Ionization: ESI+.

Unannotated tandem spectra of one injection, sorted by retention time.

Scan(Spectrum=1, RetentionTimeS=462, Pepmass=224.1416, peak_mz=[77.037, 79.053, 91.054, 92.055, 93.069, 94.071, 103.057, 104.050, 109.067, 120.059, 121.065, 136.047, 141.018, 149.023, 163.038, 163.054, 163.075, 165.056, 165.099, 166.054, 166.064, 172.023, 174.020, 178.962, 184.056, 193.099, 202.919, 222.115], h=[6, 19, 56, 10, 87, 7, 6, 13, 6, 8, 58, 9, 6, 6, 6, 10, 8, 100, 6, 9, 11, 8, 6, 7, 6, 8, 6, 20])

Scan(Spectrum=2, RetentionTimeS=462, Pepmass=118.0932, peak_mz=[91.982, 108.037, 114.041], h=[27, 100, 82])

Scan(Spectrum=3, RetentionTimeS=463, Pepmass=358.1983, peak_mz=[91.056, 104.054, 107.051, 121.087, 130.065, 134.054, 138.070, 146.083, 152.057, 156.068, 166.066, 168.086, 192.908, 199.123, 202.100, 232.112, 232.134, 251.952, 258.058, 263.042, 271.095, 282.963, 295.153, 296.935, 323.163, 340.163, 341.164, 356.211], h=[100, 16, 17, 32, 36, 18, 19, 16, 16, 16, 18, 19, 17, 17, 21, 28, 21, 18, 19, 23, 17, 18, 20, 20, 19, 47, 57, 28])

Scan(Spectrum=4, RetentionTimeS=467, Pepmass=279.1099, peak_mz=[93.073, 95.003, 103.054, 120.081, 131.983, 135.945, 135.956, 148.990, 149.022, 149.041, 152.057, 158.978, 161.988, 166.085, 169.072, 173.051, 176.985, 177.005, 179.002, 186.087, 188.946, 194.994, 202.995, 219.057, 220.054, 237.035, 238.050, 239.989], h=[12, 31, 15, 30, 14, 55, 17, 19, 100, 29, 12, 25, 12, 29, 12, 49, 47, 15, 37, 11, 12, 28, 22, 41, 18, 17, 17, 12])

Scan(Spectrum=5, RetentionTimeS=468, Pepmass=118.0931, peak_mz=[75.087, 96.036, 96.866, 105.037, 111.985], h=[33, 93, 30, 70, 100])

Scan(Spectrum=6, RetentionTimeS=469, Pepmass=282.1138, peak_mz=[91.052, 103.053, 104.049, 118.940, 120.081, 121.085, 137.071, 149.024, 153.954, 172.073, 172.953, 176.068, 182.060, 183.067, 190.086, 190.088, 200.073, 200.086, 201.057, 201.071, 218.081, 219.078, 220.064, 236.091, 237.092, 246.078, 264.082, 280.096], h=[8, 33, 8, 7, 100, 22, 9, 12, 9, 8, 11, 6, 11, 10, 27, 20, 51, 20, 7, 10, 61, 8, 7, 23, 9, 10, 8, 17])

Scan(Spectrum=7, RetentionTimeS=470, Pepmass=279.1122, peak_mz=[84.044, 103.055, 107.086, 120.080, 132.991, 136.948, 149.025, 151.033, 153.958, 154.077, 158.975, 171.058, 176.985, 179.001, 180.980, 191.054, 195.999, 200.068, 201.045, 201.055, 203.001, 205.013, 216.274, 218.084, 219.056, 220.078, 224.065, 238.051], h=[12, 12, 10, 58, 12, 14, 100, 11, 12, 17, 25, 14, 60, 13, 18, 9, 12, 19, 17, 12, 13, 21, 11, 18, 31, 12, 9, 12])

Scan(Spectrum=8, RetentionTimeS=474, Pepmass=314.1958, peak_mz=[81.070, 105.036, 105.070, 106.062, 115.074, 118.086, 120.078, 120.099, 132.041, 133.930, 155.069, 161.062, 163.095, 166.076, 187.078, 193.103, 194.946, 208.940, 215.975, 234.130, 245.029, 249.076, 253.100, 263.025, 268.170, 281.091, 295.119, 296.117], h=[14, 15, 100, 14, 13, 15, 26, 16, 14, 15, 12, 12, 13, 13, 17, 22, 13, 13, 13, 14, 13, 14, 13, 13, 19, 16, 13, 25])

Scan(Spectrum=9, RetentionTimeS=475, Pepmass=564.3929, peak_mz=[89.059, 120.082, 123.078, 133.087, 134.023, 153.102, 177.113, 221.138, 260.849, 266.115, 277.073, 328.651, 357.712, 362.926, 364.093, 389.979, 391.665, 392.778, 397.241, 469.758, 475.289, 475.820, 501.910, 503.255, 519.281, 536.725, 547.332, 564.394], h=[43, 13, 18, 47, 19, 13, 68, 25, 14, 14, 20, 17, 17, 14, 14, 14, 15, 15, 16, 14, 18, 16, 27, 15, 24, 23, 100, 39])

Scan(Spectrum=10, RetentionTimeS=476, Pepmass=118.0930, peak_mz=[75.065, 88.042, 99.946, 105.035, 113.962, 115.055], h=[8, 30, 38, 100, 24, 32])

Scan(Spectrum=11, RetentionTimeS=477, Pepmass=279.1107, peak_mz=[102.946, 136.953, 138.036, 149.023, 150.030, 153.955, 158.974, 161.107, 162.968, 170.972, 171.039, 173.057, 173.098, 176.984, 176.999, 177.989, 179.000, 183.039, 186.105, 189.976, 201.126, 203.003, 203.093, 205.013, 218.939, 219.029, 219.064, 220.062], h=[11, 12, 6, 100, 9, 20, 9, 7, 7, 7, 8, 11, 12, 34, 11, 7, 16, 14, 6, 7, 7, 14, 7, 11, 8, 14, 21, 11])

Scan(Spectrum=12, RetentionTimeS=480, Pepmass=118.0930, peak_mz=[91.062, 92.051, 96.006, 96.927, 97.067, 104.061, 112.959], h=[73, 70, 94, 36, 97, 100, 85])

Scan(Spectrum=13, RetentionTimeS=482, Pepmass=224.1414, peak_mz=[91.055, 91.069, 92.061, 93.071, 95.047, 103.054, 105.046, 118.043, 119.048, 121.067, 125.012, 137.011, 146.085, 152.981, 154.089, 161.056, 163.039, 163.072, 164.074, 165.056, 165.071, 166.060, 170.952, 181.024, 184.954, 194.122, 196.966, 197.128], h=[67, 9, 7, 48, 16, 7, 8, 7, 7, 20, 8, 8, 7, 6, 7, 7, 24, 12, 13, 100, 27, 7, 7, 7, 8, 14, 7, 6])

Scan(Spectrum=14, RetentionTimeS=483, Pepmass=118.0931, peak_mz=[103.057, 103.066, 113.965], h=[70, 64, 100])

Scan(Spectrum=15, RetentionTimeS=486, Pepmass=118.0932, peak_mz=[91.052, 103.055, 103.111, 105.038, 108.039, 108.962], h=[71, 80, 66, 97, 100, 69])

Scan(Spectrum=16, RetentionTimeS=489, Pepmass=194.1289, peak_mz=[77.040, 84.043, 85.027, 89.041, 91.040, 92.049, 92.061, 107.050, 117.043, 118.048, 118.056, 118.943, 119.062, 120.042, 120.068, 121.052, 122.059, 130.050, 135.044, 135.074, 137.047, 154.064, 156.080, 161.070, 182.085, 183.091, 184.081, 190.073], h=[17, 60, 20, 10, 37, 40, 10, 38, 36, 18, 19, 19, 22, 18, 14, 58, 13, 12, 100, 12, 39, 11, 20, 11, 17, 41, 12, 13])

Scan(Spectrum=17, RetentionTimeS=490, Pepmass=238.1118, peak_mz=[90.045, 92.050, 97.008, 105.070, 106.066, 120.079, 124.999, 137.052, 137.962, 146.041, 150.971, 159.069, 161.058, 164.046, 176.987, 177.050, 179.067, 181.072, 183.093, 191.067, 195.939, 196.080, 208.087, 210.099, 210.121, 210.972, 211.090, 212.101], h=[33, 52, 32, 41, 56, 38, 92, 39, 45, 37, 32, 32, 32, 39, 37, 33, 37, 63, 100, 36, 36, 36, 32, 55, 39, 32, 82, 32])

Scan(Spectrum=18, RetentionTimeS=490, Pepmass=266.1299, peak_mz=[79.055, 82.040, 84.055, 92.052, 95.059, 101.025, 106.032, 118.028, 120.037, 130.051, 132.066, 133.090, 136.057, 136.065, 137.071, 147.094, 170.093, 175.085, 184.075, 188.967, 202.104, 203.079, 217.856, 223.044, 246.084, 247.944, 255.923, 263.117], h=[12, 11, 12, 35, 11, 11, 12, 14, 16, 38, 13, 15, 18, 17, 58, 11, 13, 100, 13, 13, 15, 20, 12, 11, 11, 11, 15, 11])

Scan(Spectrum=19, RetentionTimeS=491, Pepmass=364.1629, peak_mz=[83.061, 92.050, 121.077, 121.087, 132.044, 155.121, 167.075, 168.077, 184.071, 186.101, 193.075, 194.077, 195.088, 196.077, 198.074, 203.106, 223.083, 238.099, 238.106, 244.093, 245.024, 255.074, 255.136, 276.101, 298.960, 314.202, 323.884, 353.115], h=[7, 20, 7, 7, 11, 7, 32, 9, 13, 7, 9, 7, 11, 15, 12, 11, 15, 15, 11, 16, 7, 100, 11, 7, 7, 7, 7, 7])

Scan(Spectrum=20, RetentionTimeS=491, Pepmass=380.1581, peak_mz=[83.060, 92.048, 92.058, 93.070, 119.061, 120.046, 120.082, 131.987, 148.094, 159.100, 167.074, 167.095, 168.078, 183.090, 188.072, 193.074, 194.083, 195.093, 196.075, 223.089, 230.269, 236.083, 237.083, 238.100, 255.079, 261.146, 285.686, 292.201], h=[24, 30, 18, 17, 15, 36, 14, 15, 14, 15, 34, 14, 21, 14, 16, 15, 22, 25, 38, 24, 14, 18, 26, 100, 61, 14, 14, 16])

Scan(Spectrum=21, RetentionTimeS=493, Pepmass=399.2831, peak_mz=[85.058, 89.058, 120.042, 121.075, 131.048, 135.052, 137.065, 137.084, 147.084, 154.081, 171.038, 184.072, 195.095, 215.022, 236.080, 248.091, 248.102, 249.106, 263.124, 264.104, 266.117, 270.168, 292.175, 310.676, 377.704, 380.135, 386.159, 397.193], h=[22, 18, 21, 37, 19, 26, 26, 20, 37, 23, 20, 49, 20, 20, 37, 23, 25, 36, 19, 34, 100, 19, 19, 20, 20, 42, 19, 26])

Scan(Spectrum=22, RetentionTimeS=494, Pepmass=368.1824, peak_mz=[93.057, 106.060, 148.061, 152.063, 154.076, 156.077, 165.075, 167.085, 167.088, 176.066, 177.070, 181.064, 190.065, 192.084, 193.089, 194.097, 195.063, 204.073, 215.180, 221.953, 222.090, 222.109, 223.095, 223.124, 224.097, 239.117, 315.221, 360.710], h=[7, 8, 9, 15, 8, 8, 8, 26, 20, 26, 31, 15, 10, 7, 24, 65, 8, 9, 9, 8, 100, 23, 44, 8, 11, 17, 14, 8])

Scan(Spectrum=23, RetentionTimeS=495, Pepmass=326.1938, peak_mz=[80.047, 86.064, 98.060, 105.032, 115.051, 130.053, 134.092, 155.090, 165.067, 171.038, 180.158, 195.986, 202.076, 210.070, 213.107, 217.113, 226.955, 237.086, 237.975, 241.952, 249.093, 250.098, 251.134, 264.133, 266.960, 267.100, 307.120, 324.160], h=[14, 16, 14, 29, 31, 14, 14, 16, 25, 14, 15, 13, 17, 16, 13, 20, 14, 26, 15, 14, 100, 26, 14, 16, 15, 27, 16, 31])

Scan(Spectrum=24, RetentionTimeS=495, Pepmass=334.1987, peak_mz=[102.049, 106.064, 118.078, 125.958, 132.043, 145.097, 146.061, 146.071, 158.099, 160.110, 160.131, 164.894, 170.121, 173.083, 182.996, 187.128, 188.108, 189.110, 191.086, 191.126, 203.085, 215.901, 235.103, 238.044, 274.117, 300.120, 306.005, 334.200], h=[19, 22, 21, 19, 23, 18, 45, 34, 18, 34, 18, 18, 21, 19, 21, 20, 100, 38, 18, 18, 20, 17, 23, 20, 24, 24, 18, 18])

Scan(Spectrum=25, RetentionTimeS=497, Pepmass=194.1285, peak_mz=[79.052, 80.097, 84.043, 89.036, 91.058, 104.057, 105.069, 105.101, 106.072, 107.050, 109.958, 110.915, 119.063, 123.963, 133.088, 135.044, 136.042, 136.061, 148.061, 151.092, 155.090, 165.020, 166.983, 168.927, 169.989, 187.925, 192.115, 192.143], h=[7, 5, 6, 15, 8, 5, 54, 7, 8, 35, 5, 6, 7, 6, 9, 100, 15, 7, 9, 8, 8, 6, 7, 8, 5, 6, 9, 6])

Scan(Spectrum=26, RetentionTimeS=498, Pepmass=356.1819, peak_mz=[84.044, 91.053, 91.062, 92.059, 100.107, 127.069, 136.057, 165.074, 182.099, 183.101, 199.121, 210.089, 210.212, 211.094, 220.095, 227.115, 264.181, 265.132, 283.014, 293.942, 299.214, 311.136, 316.041, 328.049, 338.149, 339.913, 340.150, 348.216], h=[37, 100, 32, 21, 13, 19, 19, 16, 51, 19, 11, 86, 12, 11, 13, 42, 15, 11, 13, 12, 13, 15, 18, 12, 22, 11, 21, 11])

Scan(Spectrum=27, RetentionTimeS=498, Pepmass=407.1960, peak_mz=[101.068, 117.057, 117.067, 120.081, 130.053, 142.063, 159.088, 191.119, 206.093, 215.047, 216.082, 217.086, 220.907, 232.106, 232.970, 234.088, 240.046, 261.103, 262.109, 268.004, 275.234, 305.084, 314.884, 319.129, 353.155, 359.420, 382.303, 390.164], h=[10, 10, 9, 19, 16, 9, 10, 10, 14, 9, 13, 38, 9, 10, 9, 16, 11, 100, 19, 9, 9, 10, 9, 13, 9, 10, 11, 9])

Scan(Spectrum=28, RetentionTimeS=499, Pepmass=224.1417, peak_mz=[80.050, 89.037, 91.053, 92.055, 93.070, 93.078, 93.093, 95.046, 97.099, 103.054, 105.055, 108.055, 119.048, 121.065, 121.083, 122.070, 122.083, 135.040, 140.069, 152.996, 161.095, 163.040, 164.066, 164.101, 165.032, 165.055, 165.158, 179.959], h=[9, 7, 58, 13, 43, 13, 9, 7, 8, 15, 9, 5, 20, 43, 20, 13, 9, 6, 7, 7, 7, 6, 6, 8, 7, 100, 6, 7])

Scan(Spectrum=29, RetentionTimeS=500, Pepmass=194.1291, peak_mz=[78.045, 89.040, 91.004, 103.054, 105.071, 107.045, 107.059, 110.071, 119.051, 132.836, 133.062, 133.077, 135.043, 136.061, 137.033, 138.065, 138.083, 150.926, 153.017, 159.970, 165.032, 171.822, 186.946, 190.035, 190.963, 192.139, 192.154], h=[16, 12, 5, 11, 27, 35, 25, 11, 16, 5, 46, 11, 100, 5, 16, 11, 10, 13, 10, 11, 12, 5, 12, 10, 13, 15, 14])

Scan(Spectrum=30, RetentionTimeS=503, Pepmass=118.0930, peak_mz=[94.014, 95.018, 105.040, 106.016, 108.056, 113.964], h=[85, 29, 85, 53, 100, 82])

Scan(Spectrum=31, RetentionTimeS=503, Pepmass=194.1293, peak_mz=[82.065, 89.041, 105.072, 107.050, 131.955, 133.063, 133.080, 134.069, 135.044, 135.053, 136.048, 137.993, 140.951, 141.072, 164.064, 170.916, 177.093, 192.139], h=[14, 11, 16, 88, 10, 35, 15, 13, 100, 51, 33, 4, 11, 11, 14, 10, 11, 22])

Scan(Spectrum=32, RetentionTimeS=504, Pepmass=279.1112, peak_mz=[102.948, 118.945, 121.027, 121.036, 133.083, 135.947, 136.952, 141.047, 149.023, 149.044, 150.027, 153.067, 154.077, 173.052, 176.982, 177.978, 179.000, 201.043, 202.997, 204.004, 205.013, 208.027, 214.170, 219.056, 236.036, 238.047, 243.137, 263.007], h=[15, 10, 15, 17, 7, 30, 19, 7, 100, 15, 15, 8, 11, 7, 72, 14, 7, 13, 15, 9, 15, 7, 7, 38, 14, 16, 7, 7])

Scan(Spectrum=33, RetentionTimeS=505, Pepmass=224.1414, peak_mz=[78.047, 78.060, 80.008, 80.060, 91.056, 92.061, 93.068, 99.080, 103.050, 107.048, 117.073, 120.054, 121.054, 121.064, 121.073, 135.048, 149.023, 155.081, 159.972, 163.077, 165.055, 166.048, 178.117, 181.131, 198.113, 207.112, 210.086, 224.143], h=[9, 9, 12, 10, 64, 9, 84, 8, 9, 9, 8, 9, 20, 36, 18, 18, 14, 10, 10, 9, 100, 10, 19, 10, 9, 10, 11, 22])

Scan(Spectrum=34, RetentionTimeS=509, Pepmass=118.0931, peak_mz=[86.005, 91.081, 103.055, 105.035, 113.964], h=[87, 100, 79, 95, 71])

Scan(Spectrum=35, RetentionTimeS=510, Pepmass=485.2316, peak_mz=[111.102, 128.070, 140.067, 156.081, 159.079, 169.150, 180.080, 200.007, 214.056, 235.098, 237.107, 250.077, 254.102, 268.902, 274.133, 289.116, 292.144, 302.872, 313.110, 328.979, 330.961, 331.247, 355.744, 371.925, 387.022, 387.203, 441.121, 467.174], h=[65, 83, 65, 56, 69, 58, 60, 58, 71, 60, 58, 65, 65, 63, 75, 100, 58, 63, 60, 63, 79, 73, 71, 65, 58, 69, 58, 65])

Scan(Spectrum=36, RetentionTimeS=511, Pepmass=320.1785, peak_mz=[102.055, 107.064, 130.049, 165.008, 185.069, 191.117, 192.119, 192.143, 196.949, 215.087, 220.905, 221.055, 224.935, 225.983, 231.987, 234.062, 238.127, 240.108, 243.144, 245.084, 258.132, 274.932, 279.976, 281.930, 281.995, 297.118, 298.891, 303.133], h=[7, 8, 9, 9, 8, 100, 9, 8, 7, 7, 8, 7, 8, 7, 7, 7, 8, 8, 9, 7, 9, 8, 12, 11, 8, 7, 10, 17])

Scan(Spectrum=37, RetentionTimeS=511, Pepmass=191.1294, peak_mz=[84.043, 89.040, 100.952, 103.055, 105.070, 107.059, 108.139, 121.965, 124.998, 133.043, 133.065, 133.087, 133.161, 134.069, 134.097, 135.045, 135.063, 137.047, 149.937, 151.020, 151.974, 160.046, 166.967, 169.028, 170.055, 184.975], h=[19, 15, 19, 17, 100, 17, 7, 19, 19, 9, 55, 36, 10, 17, 17, 55, 19, 20, 15, 16, 11, 18, 17, 17, 16, 9])

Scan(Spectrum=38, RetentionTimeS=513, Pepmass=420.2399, peak_mz=[79.053, 106.064, 132.081, 144.085, 145.087, 156.081, 158.059, 158.082, 159.091, 160.073, 163.074, 172.073, 188.070, 194.099, 210.133, 228.136, 229.141, 256.128, 257.144, 267.045, 273.161, 274.147, 274.163, 275.157, 305.009, 358.063, 388.210, 402.193], h=[19, 30, 41, 26, 32, 42, 58, 20, 24, 57, 43, 34, 24, 31, 24, 51, 33, 36, 21, 20, 43, 58, 24, 27, 21, 22, 27, 100])

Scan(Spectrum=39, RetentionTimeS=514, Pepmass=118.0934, peak_mz=[83.930, 101.987, 104.001, 104.018, 105.039, 112.045, 115.051, 116.110], h=[56, 54, 20, 56, 100, 63, 48, 44])

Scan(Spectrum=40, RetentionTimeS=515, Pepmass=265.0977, peak_mz=[93.068, 94.043, 94.068, 120.045, 121.051, 122.058, 131.057, 136.970, 139.061, 148.033, 154.968, 163.003, 163.020, 163.095, 167.004, 173.069, 175.086, 184.073, 200.955, 201.052, 202.115, 219.014, 219.081, 226.920, 229.061, 230.060, 240.885, 257.997], h=[19, 16, 31, 58, 100, 49, 20, 18, 22, 16, 18, 16, 16, 17, 18, 19, 51, 18, 17, 17, 20, 20, 75, 22, 16, 20, 22, 16])

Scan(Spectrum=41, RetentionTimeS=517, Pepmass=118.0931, peak_mz=[85.879, 87.003, 105.038, 105.092, 113.964, 115.015, 116.106], h=[22, 13, 100, 13, 17, 30, 26])

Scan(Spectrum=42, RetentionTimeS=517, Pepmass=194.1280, peak_mz=[77.040, 79.053, 104.132, 105.030, 105.070, 105.115, 106.073, 107.048, 109.012, 117.956, 133.065, 135.046, 136.052, 139.002, 143.973, 148.012, 157.092, 168.951, 170.976, 174.008, 179.034, 190.929, 192.137], h=[8, 8, 3, 7, 47, 5, 8, 57, 4, 6, 33, 100, 6, 10, 9, 9, 5, 6, 10, 7, 9, 7, 12])

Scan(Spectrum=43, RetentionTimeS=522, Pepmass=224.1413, peak_mz=[77.041, 78.996, 79.054, 91.054, 93.072, 95.047, 105.046, 107.950, 119.046, 119.083, 121.063, 126.056, 138.969, 140.972, 148.961, 150.032, 161.095, 163.054, 163.071, 165.055, 165.064, 166.061, 168.066, 171.963, 195.924, 202.971, 206.117, 214.957], h=[6, 7, 7, 57, 39, 7, 7, 7, 9, 6, 30, 6, 8, 6, 10, 7, 7, 6, 6, 100, 29, 17, 7, 6, 7, 6, 6, 6])

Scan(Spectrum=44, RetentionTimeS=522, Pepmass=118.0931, peak_mz=[99.946, 100.078, 105.054, 107.958, 111.062, 112.967, 113.962, 118.095], h=[40, 20, 25, 42, 38, 64, 44, 100])

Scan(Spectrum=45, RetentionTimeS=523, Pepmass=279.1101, peak_mz=[90.950, 98.983, 118.939, 128.057, 135.943, 136.952, 145.971, 147.984, 149.023, 149.983, 158.972, 162.969, 173.053, 176.984, 176.994, 177.006, 178.979, 178.999, 190.122, 205.018, 215.024, 219.054, 220.063, 223.027, 239.103, 252.003, 258.110, 279.110], h=[25, 15, 14, 12, 39, 19, 16, 10, 100, 14, 14, 15, 14, 57, 14, 10, 12, 26, 10, 21, 20, 69, 11, 14, 11, 11, 11, 20])

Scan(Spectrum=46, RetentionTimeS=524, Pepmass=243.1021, peak_mz=[84.958, 103.060, 118.064, 119.970, 131.975, 133.035, 146.980, 157.006, 159.969, 161.118, 161.136, 170.071, 175.005, 175.971, 177.961, 177.983, 184.087, 185.052, 185.161, 190.109, 198.065, 200.081, 201.015, 202.039, 203.015, 211.086, 216.079, 226.890], h=[55, 35, 37, 45, 69, 35, 34, 39, 62, 37, 41, 37, 37, 42, 75, 100, 34, 49, 38, 52, 72, 39, 54, 37, 37, 92, 39, 49])

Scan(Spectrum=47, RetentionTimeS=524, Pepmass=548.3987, peak_mz=[89.056, 205.099, 225.092, 228.075, 236.137, 255.003, 256.085, 265.177, 278.978, 307.028, 311.149, 337.223, 350.136, 397.879, 401.089, 415.880, 428.046, 428.655, 443.274, 443.323, 475.052, 513.322, 515.319, 531.334, 531.390, 531.469, 532.339, 533.349], h=[8, 4, 7, 4, 4, 5, 5, 4, 4, 5, 6, 11, 4, 4, 4, 4, 5, 4, 5, 4, 4, 7, 4, 100, 7, 4, 16, 5])

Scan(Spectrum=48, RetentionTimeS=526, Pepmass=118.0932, peak_mz=[91.056, 105.969, 112.006, 112.953, 113.962], h=[81, 39, 97, 77, 100])

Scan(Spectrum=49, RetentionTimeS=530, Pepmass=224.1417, peak_mz=[79.055, 80.056, 91.054, 92.057, 93.070, 93.079, 94.083, 103.055, 116.962, 119.045, 119.061, 121.064, 121.098, 122.060, 122.070, 144.087, 148.964, 163.041, 163.093, 164.044, 164.107, 165.056, 166.050, 166.059, 177.978, 179.125, 181.993, 187.967], h=[19, 8, 100, 16, 34, 11, 6, 5, 6, 9, 7, 84, 5, 7, 10, 5, 5, 8, 7, 6, 6, 95, 8, 10, 7, 9, 6, 6])

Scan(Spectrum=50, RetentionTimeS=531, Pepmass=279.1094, peak_mz=[102.949, 108.959, 121.029, 129.065, 135.941, 136.953, 146.003, 149.024, 149.041, 153.957, 155.085, 158.970, 158.987, 171.027, 173.052, 174.050, 176.985, 179.002, 196.000, 197.019, 201.043, 201.068, 203.011, 204.000, 219.055, 228.950, 236.029, 261.146], h=[23, 16, 20, 21, 22, 24, 22, 96, 27, 32, 19, 19, 13, 16, 26, 14, 100, 23, 15, 14, 39, 12, 17, 19, 36, 12, 15, 12])

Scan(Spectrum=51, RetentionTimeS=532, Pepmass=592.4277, peak_mz=[89.059, 104.061, 108.042, 133.085, 140.069, 178.111, 239.151, 240.132, 245.883, 283.178, 317.909, 332.102, 365.324, 385.347, 392.923, 400.273, 414.782, 476.184, 480.295, 489.023, 497.513, 511.282, 513.327, 562.059, 575.369, 575.497, 576.365, 576.390], h=[14, 10, 6, 5, 6, 5, 7, 5, 5, 10, 5, 6, 6, 5, 6, 9, 6, 5, 5, 7, 7, 5, 11, 5, 100, 7, 9, 6])
